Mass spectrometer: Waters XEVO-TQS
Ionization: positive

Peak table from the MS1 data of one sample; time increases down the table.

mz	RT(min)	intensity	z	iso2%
460.247	8.87	2.6e6	-	-
124.115	8.91	3.9e7	-	-
124.052	8.91	3.8e7	-	-
124.241	8.91	3.7e7	-	-
124.304	8.91	3.7e7	-	-
123.989	8.91	3.6e7	-	-
124.178	8.91	3.6e7	-	-
123.863	8.91	3.5e7	-	-
123.800	8.91	3.5e7	-	-
123.926	8.91	3.5e7	-	-
123.737	8.91	3.2e7	-	-
123.674	8.91	2.9e7	-	-
124.367	8.91	2.9e7	-	-
123.611	8.91	2.4e7	-	-
124.430	8.91	2.0e7	-	-
123.547	8.91	1.4e7	-	-
124.493	8.91	1.2e7	-	-
125.060	8.91	6.3e6	-	-
124.934	8.91	5.7e6	-	-
125.249	8.91	5.4e6	-	-
125.312	8.91	5.2e6	-	-
124.808	8.91	5.0e6	-	-
125.186	8.91	4.9e6	-	-
124.556	8.91	4.8e6	-	-
124.997	8.91	4.8e6	-	-
125.123	8.91	4.5e6	-	-
125.376	8.91	4.4e6	-	-
124.745	8.91	4.2e6	-	-
334.892	8.91	3.9e6	2	-
306.404	8.91	3.2e6	-	-
375.102	8.91	2.5e6	-	-
124.682	8.94	5.2e6	-	-
306.088	8.94	3.2e6	-	-
306.277	8.94	3.0e6	-	-
227.932	8.94	2.7e6	-	-
348.505	8.94	2.5e6	-	-
245.454	8.97	3.9e6	-	-
245.013	8.97	3.8e6	-	-
245.139	8.97	3.4e6	-	-
245.328	8.97	3.2e6	-	-
411.404	8.97	3.0e6	-	-
460.121	8.97	3.0e6	-	-
185.259	8.97	2.7e6	-	-
376.489	8.97	2.6e6	-	-
410.900	8.97	2.5e6	-	-
363.317	8.97	2.4e6	-	-
185.196	8.97	2.3e6	-	-
188.852	8.97	2.2e6	-	-
306.214	9.01	4.1e6	-	-
245.076	9.01	3.8e6	-	-
245.265	9.01	3.7e6	-	-
346.489	9.01	3.1e6	-	-
244.824	9.01	3.1e6	-	-
376.426	9.01	2.8e6	-	-
115.164	9.01	2.7e6	-	-
348.127	9.01	2.4e6	-	-
363.380	9.01	1.9e6	-	-
261.149	9.04	8.5e6	-	-
260.960	9.04	8.3e6	-	-
260.834	9.04	7.8e6	-	-
261.086	9.04	7.7e6	-	-
260.897	9.04	7.5e6	-	-
261.023	9.04	7.4e6	2	-
261.338	9.04	6.8e6	-	-
260.771	9.04	6.5e6	-	-
261.401	9.04	6.4e6	-	-
260.645	9.04	6.2e6	-	-
261.464	9.04	5.3e6	-	-
326.068	9.04	4.4e6	-	-
260.582	9.04	3.4e6	-	-
488.039	9.04	3.4e6	-	-
299.281	9.04	3.0e6	-	-
299.344	9.04	3.0e6	-	-
460.499	9.04	2.8e6	-	-
299.092	9.04	2.8e6	-	-
298.840	9.04	2.5e6	-	-
115.290	9.04	2.3e6	-	-
375.795	9.04	2.2e6	-	-
261.275	9.08	8.2e6	-	-
261.212	9.08	7.6e6	-	-
326.194	9.08	4.3e6	-	-
298.966	9.08	3.1e6	-	-
299.155	9.08	3.0e6	-	-
298.903	9.08	3.0e6	-	-
188.978	9.08	3.0e6	-	-
240.727	9.08	2.7e6	-	-
348.316	9.08	2.4e6	-	-
488.166	9.08	2.4e6	-	-
401.951	9.08	2.2e6	-	-
409.198	9.08	2.2e6	-	-
335.018	9.08	2.1e6	-	-
306.530	9.11	2.8e6	-	-
299.029	9.11	2.8e6	-	-
488.355	9.11	2.7e6	-	-
388.842	9.11	2.6e6	-	-
376.237	9.11	2.2e6	-	-
185.133	9.11	2.1e6	-	-
268.586	9.14	3.0e6	-	-
306.593	9.14	2.4e6	-	-
346.615	9.18	2.9e6	-	-
345.921	9.21	3.0e6	-	-
347.938	9.21	2.6e6	-	-
402.329	9.21	2.5e6	-	-
348.253	9.21	2.5e6	-	-
188.915	9.21	2.4e6	-	-
114.407	9.21	2.4e6	-	-
306.656	9.21	1.7e6	-	-
325.942	9.24	3.5e6	-	-
345.984	9.24	3.0e6	-	-
402.455	9.24	2.4e6	-	-
374.472	9.24	2.0e6	-	-
328.022	9.24	1.9e6	-	-
374.094	9.28	3.1e6	-	-
460.373	9.28	2.9e6	2	-
348.569	9.28	2.9e6	-	-
91.146	9.28	2.6e6	-	-
346.678	9.28	2.5e6	-	-
240.790	9.28	2.4e6	-	-
91.083	9.28	2.4e6	-	-
240.601	9.31	5.2e6	-	-
460.436	9.31	2.9e6	-	-
91.020	9.31	2.5e6	-	-
374.157	9.31	2.0e6	-	-
268.523	9.34	4.2e6	-	-
182.611	9.34	3.8e6	-	-
239.719	9.34	3.4e6	-	-
460.184	9.34	2.6e6	-	-
335.333	9.34	2.6e6	-	-
402.518	9.34	2.5e6	-	-
124.745	9.34	2.4e6	-	-
389.094	9.34	2.0e6	-	-
325.816	9.34	1.9e6	-	-
228.058	9.34	1.8e6	-	-
141.072	9.38	5.8e6	-	-
140.567	9.38	3.5e6	-	-
141.450	9.38	3.1e6	-	-
123.547	9.38	3.0e6	-	-
258.313	9.38	2.9e6	-	-
346.047	9.38	2.8e6	-	-
258.250	9.38	2.7e6	-	-
124.493	9.38	2.6e6	-	-
258.187	9.38	2.5e6	-	-
258.376	9.38	2.3e6	-	-
328.211	9.38	2.3e6	-	-
91.209	9.38	2.3e6	-	-
402.392	9.38	2.1e6	-	-
409.135	9.38	2.0e6	-	-
258.124	9.38	1.9e6	-	-
258.439	9.38	1.9e6	-	-
90.768	9.38	1.8e6	-	-
363.317	9.38	1.7e6	-	-
123.989	9.41	7.5e6	-	-
124.052	9.41	7.4e6	-	-
124.304	9.41	7.2e6	-	-
123.800	9.41	6.4e6	-	-
140.946	9.41	6.2e6	-	-
141.261	9.41	5.9e6	-	-
141.198	9.41	5.9e6	-	-
140.882	9.41	5.6e6	-	-
141.009	9.41	5.5e6	-	-
124.430	9.41	4.9e6	-	-
140.819	9.41	4.8e6	-	-
346.426	9.41	3.7e6	-	-
348.190	9.41	2.5e6	-	-
402.203	9.41	2.4e6	-	-
335.585	9.41	1.9e6	-	-
268.712	9.41	1.9e6	-	-
123.926	9.44	6.8e6	-	-
123.737	9.44	6.3e6	-	-
123.674	9.44	5.7e6	-	-
140.693	9.44	4.9e6	-	-
488.481	9.44	2.3e6	-	-
345.795	9.44	2.2e6	-	-
124.178	9.48	7.2e6	-	-
140.630	9.48	3.5e6	-	-
212.111	9.48	1.9e6	-	-
123.863	9.51	7.1e6	-	-
141.135	9.51	5.3e6	-	-
141.324	9.51	5.3e6	-	-
140.756	9.51	4.9e6	-	-
141.387	9.51	4.2e6	-	-
114.785	9.51	3.4e6	-	-
268.649	9.51	2.9e6	-	-
139.117	9.51	2.3e6	-	-
335.081	9.51	2.2e6	-	-
97.198	9.51	2.1e6	-	-
141.513	9.54	2.4e6	-	-
138.739	9.54	2.3e6	-	-
488.607	9.54	2.1e6	-	-
139.244	9.58	2.8e6	-	-
241.357	9.58	2.5e6	-	-
327.833	9.58	1.9e6	-	-
227.869	9.58	1.8e6	-	-
373.968	9.58	1.5e6	-	-
241.105	9.61	2.2e6	-	-
83.203	9.61	2.2e6	-	-
90.705	9.61	2.0e6	-	-
138.865	9.61	1.9e6	-	-
167.231	9.61	1.6e6	-	-
318.127	9.61	1.5e6	-	-
